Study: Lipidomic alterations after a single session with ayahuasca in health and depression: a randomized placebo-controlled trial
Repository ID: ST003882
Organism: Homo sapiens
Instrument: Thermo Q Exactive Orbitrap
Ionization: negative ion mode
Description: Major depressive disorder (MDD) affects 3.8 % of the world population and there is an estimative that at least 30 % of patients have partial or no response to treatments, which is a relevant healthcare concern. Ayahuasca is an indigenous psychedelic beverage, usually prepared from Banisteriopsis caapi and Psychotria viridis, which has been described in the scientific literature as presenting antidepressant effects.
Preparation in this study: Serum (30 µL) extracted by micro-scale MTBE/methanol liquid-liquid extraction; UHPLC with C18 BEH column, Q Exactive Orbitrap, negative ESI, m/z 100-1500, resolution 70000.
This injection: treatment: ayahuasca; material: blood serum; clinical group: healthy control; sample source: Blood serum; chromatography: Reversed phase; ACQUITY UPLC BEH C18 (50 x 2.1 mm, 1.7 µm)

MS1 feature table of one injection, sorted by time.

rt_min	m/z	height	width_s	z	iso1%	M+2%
1.22	146.9598	1.8e5	21	-	-	-
1.24	407.1871	1.1e5	10	-	-	-
1.24	230.0393	9.7e4	13	-	-	-
1.24	474.9078	8.3e4	46	-	-	-
1.24	146.9738	8.0e4	67	-	-	-
1.25	136.9359	8.9e4	19	-	-	-
1.26	141.0113	4.1e5	23	-	-	-
1.26	278.0005	3.3e5	66	-	-	-
1.26	145.0618	2.0e5	10	-	-	-
1.26	127.0400	9.9e4	13	-	-	-
1.27	719.3436	1.2e5	5	-	-	-
1.29	146.9185	8.2e4	32	-	-	-
1.30	755.0725	1.7e5	5	1	45	-
1.30	223.1703	1.2e5	4	-	-	-
1.31	758.0466	4.3e5	4	1	39	17
1.31	141.0626	1.9e5	7	-	-	-
1.32	172.9650	1.0e5	38	-	-	-
1.32	294.1791	7.7e4	13	-	-	-
1.34	136.9359	8.1e4	35	-	-	-
1.35	295.2279	7.8e4	5	-	-	-
1.35	300.0093	7.6e4	23	-	-	-
1.36	141.0261	1.1e5	21	-	-	-
1.36	374.9198	9.1e4	10	-	-	-
1.36	403.1969	8.2e4	28	-	-	-
1.37	270.9350	2.1e5	15	-	-	-
1.37	238.9939	2.1e5	11	-	-	-
1.37	223.0287	7.5e4	11	-	-	-
1.38	430.8608	1.9e5	10	-	-	-
1.38	408.8790	9.5e4	33	-	-	-
1.40	412.9048	2.2e5	18	-	-	-
1.40	162.9398	1.8e5	11	-	-	-
1.40	402.9999	1.8e5	10	-	-	-
1.40	352.9379	1.4e5	21	-	-	-
1.41	320.9969	3.0e5	13	-	-	-
1.41	330.9017	2.5e5	15	-	-	-
1.41	625.1641	1.1e5	4	-	-	-
1.42	142.9751	1.5e5	12	-	-	-
1.43	274.8793	8.9e4	35	-	-	-
1.43	494.9076	8.5e4	20	-	-	-
1.45	689.1765	1.7e5	5	-	-	-
1.45	434.8862	9.5e4	15	-	-	-
1.46	200.1736	1.8e5	7	-	-	-
1.46	214.9685	9.9e4	58	-	-	-
1.48	146.9602	1.8e5	22	-	-	-
1.48	275.9712	9.9e4	45	-	-	-
1.48	183.0047	9.3e4	47	-	-	-
1.48	406.9360	8.6e4	56	-	-	-
1.48	415.2336	7.8e4	63	-	-	-
1.48	253.1443	7.8e4	26	-	-	-
1.50	753.1894	1.4e5	7	-	-	-
1.53	987.0908	9.5e4	5	1	76	-
1.54	140.9732	1.7e5	12	-	-	-
1.54	467.3126	1.6e5	10	-	-	-
1.54	499.1717	1.3e5	4	-	-	-
1.54	431.1832	1.1e5	3	-	-	-
1.56	469.1396	3.1e5	6	1	27	30
1.56	147.9701	7.9e4	24	-	-	-
1.57	142.0121	7.6e4	46	-	-	-
1.58	141.0113	3.8e5	12	-	-	-
1.58	234.1025	9.8e4	4	-	-	-
1.58	230.9346	7.8e4	20	-	-	-
1.59	139.0231	9.4e4	73	-	-	-
1.61	134.8650	8.3e4	19	-	-	-
1.64	331.1762	8.5e4	38	-	-	-
1.65	114.9363	8.4e4	109	-	-	-
1.69	147.9629	2.1e5	149	-	-	-
1.69	141.0630	1.4e5	7	-	-	-
1.72	130.9922	1.1e5	20	-	-	-
1.73	172.9656	1.0e5	29	-	-	-
1.73	172.9500	1.0e5	43	-	-	-
1.74	175.9542	8.5e4	17	-	-	-
1.75	366.8858	1.9e5	21	-	-	-
1.75	371.8681	1.7e5	28	-	-	-
1.75	175.0975	9.6e4	45	-	-	-
1.76	365.8886	1.1e5	23	-	-	-
1.76	159.1025	1.1e5	24	-	-	-
1.76	410.1621	8.4e4	6	-	-	-
1.78	251.2018	8.4e4	9	-	-	-
1.80	469.8853	2.0e5	27	1	36	-
1.80	442.8662	1.2e5	8	-	-	-
1.80	265.1479	1.2e5	5	-	-	-
1.80	236.9530	1.2e5	27	-	-	-
1.81	469.2838	3.3e5	53	1	23	-
1.81	448.8463	8.6e4	21	-	-	-
1.83	373.8975	1.9e5	19	-	-	-
1.83	334.8965	1.8e5	29	-	-	-
1.83	348.8756	1.5e5	16	-	-	-
1.83	412.8740	1.1e5	10	-	-	-
1.83	817.2005	9.4e4	8	-	-	-
1.84	512.8382	1.3e5	18	-	-	-
1.84	336.8937	9.0e4	27	-	-	-
1.85	451.8749	9.3e4	24	-	-	-
1.86	881.2130	9.3e4	9	-	-	-
1.86	519.2399	9.3e4	24	-	-	-
1.86	475.8533	8.9e4	30	-	-	-
1.89	144.0277	2.8e5	16	-	-	-
1.89	337.2362	7.8e4	22	-	-	-
1.90	358.9457	4.3e5	6	1	15	-
1.90	197.9631	3.4e5	8	-	-	-
1.90	418.9671	3.2e5	6	-	-	-
1.90	209.0043	3.1e5	7	-	-	-
1.90	127.9965	2.2e5	6	-	-	-
1.90	230.0281	2.1e5	7	-	-	-
1.90	282.9482	1.8e5	7	-	-	-
1.90	194.9398	1.7e5	12	-	-	-
1.90	496.8899	1.7e5	9	-	-	-
1.90	263.0126	1.5e5	7	-	-	-
1.90	556.8566	1.4e5	8	-	-	-
1.90	404.8968	8.5e4	7	-	-	-
1.91	418.9127	4.5e5	6	-	-	-
1.91	336.9097	4.4e5	7	-	-	-
1.91	381.0091	4.3e5	8	-	-	-
1.91	276.9429	4.2e5	8	-	-	-
1.91	291.0075	3.2e5	6	-	-	-
1.91	478.9339	2.9e5	7	1	19	-
1.91	373.0106	2.5e5	4	-	-	-
1.91	440.9491	2.2e5	5	-	-	-
1.91	463.0123	2.0e5	4	-	-	-
1.91	402.9998	1.8e5	6	-	-	-
1.91	500.9162	1.7e5	6	-	-	-
1.91	240.9454	1.6e5	21	-	-	-
1.91	345.0155	1.5e5	5	-	-	-
1.91	174.0020	1.2e5	3	-	-	-
1.91	301.2173	1.1e5	6	-	-	-
1.91	522.9517	1.1e5	4	-	-	-
1.91	578.8928	8.9e4	5	-	-	-
1.93	414.8869	4.9e5	27	-	-	-
1.93	469.0289	3.6e5	4	-	-	-
1.93	181.0094	1.9e5	7	-	-	-
1.93	300.0095	9.5e4	22	-	-	-
1.93	176.9836	8.7e4	10	-	-	-
1.94	143.9913	4.0e5	9	-	-	-
1.94	146.9610	1.5e5	21	-	-	-
1.94	616.8230	8.3e4	8	-	-	-
1.95	140.9728	2.4e5	10	-	-	-
1.95	146.9598	2.0e5	52	-	-	-
1.95	172.9506	1.1e5	48	-	-	-
1.95	146.9193	8.1e4	18	-	-	-
1.95	516.8642	7.8e4	10	-	-	-
1.98	146.9720	2.0e5	276	-	-	-
1.98	231.1753	1.3e5	6	-	-	-
1.98	146.9181	8.5e4	46	-	-	-
1.98	398.9273	7.8e4	9	-	-	-
2.00	136.9360	1.0e5	21	-	-	-
2.04	247.1702	1.3e5	6	-	-	-
2.07	359.2201	7.7e4	4	-	-	-
2.10	144.0277	1.4e5	27	-	-	-
2.10	470.8280	1.0e5	80	-	-	-
2.11	241.1444	1.0e5	15	-	-	-
2.14	172.9507	9.7e4	15	-	-	-
2.17	141.0113	3.2e5	21	-	-	-
2.17	309.2047	1.9e5	6	-	-	-
2.17	323.1894	1.3e5	5	-	-	-
2.18	275.9713	8.2e4	40	-	-	-
2.22	467.3122	1.5e5	4	-	-	-
2.25	276.9684	7.9e4	50	-	-	-
2.26	225.1131	7.7e4	16	-	-	-
2.30	253.1444	8.3e4	72	-	-	-
2.30	238.9939	8.2e4	29	-	-	-
2.31	141.0124	2.4e5	3	-	-	-
2.31	146.9609	1.4e5	7	-	-	-
2.31	175.9542	7.7e4	25	-	-	-
2.35	172.9656	1.1e5	45	-	-	-
2.39	117.0194	8.1e4	38	-	-	-
2.39	254.9496	7.7e4	38	-	-	-
2.41	332.8839	1.6e5	106	-	-	-
2.41	307.1222	1.4e5	5	-	-	-
2.41	131.0350	9.2e4	74	-	-	-
2.42	349.2050	2.6e5	6	-	-	-
2.43	335.2204	3.1e5	6	-	-	-
2.43	334.9927	1.2e5	60	-	-	-
2.43	355.0106	1.2e5	7	-	-	-
2.43	654.8080	1.2e5	50	-	-	-
2.43	290.8834	1.0e5	15	-	-	-
2.43	475.8533	9.7e4	5	-	-	-
2.46	141.0110	3.2e5	10	-	-	-
2.46	172.9501	1.1e5	25	-	-	-
2.46	165.0193	9.1e4	44	-	-	-
2.47	512.8384	1.6e5	81	-	-	-
2.48	165.0408	8.3e4	84	-	-	-
2.49	141.0629	1.3e5	7	-	-	-
2.49	314.8733	1.3e5	100	-	-	-
2.52	141.0116	3.0e5	13	-	-	-
2.52	243.1601	9.8e4	78	-	-	-
2.52	214.9685	8.7e4	80	-	-	-
2.52	227.1290	8.6e4	99	-	-	-
2.53	243.9531	8.4e4	18	-	-	-
2.54	141.0118	2.4e5	8	-	-	-
2.54	129.0194	1.1e5	77	-	-	-
2.57	259.1552	8.5e4	32	-	-	-
2.60	435.8608	1.5e5	78	-	-	-
2.62	543.2842	1.0e5	50	-	-	-
2.62	382.9413	7.9e4	29	-	-	-
2.63	385.2358	9.9e4	7	-	-	-
2.64	144.0277	1.1e5	13	-	-	-
2.64	628.7460	7.6e4	63	-	-	-
2.65	372.8651	2.1e5	69	-	-	-
2.66	293.9454	1.3e5	49	-	-	-
2.66	113.0609	8.6e4	153	-	-	-
2.68	146.9604	1.7e5	24	-	-	-
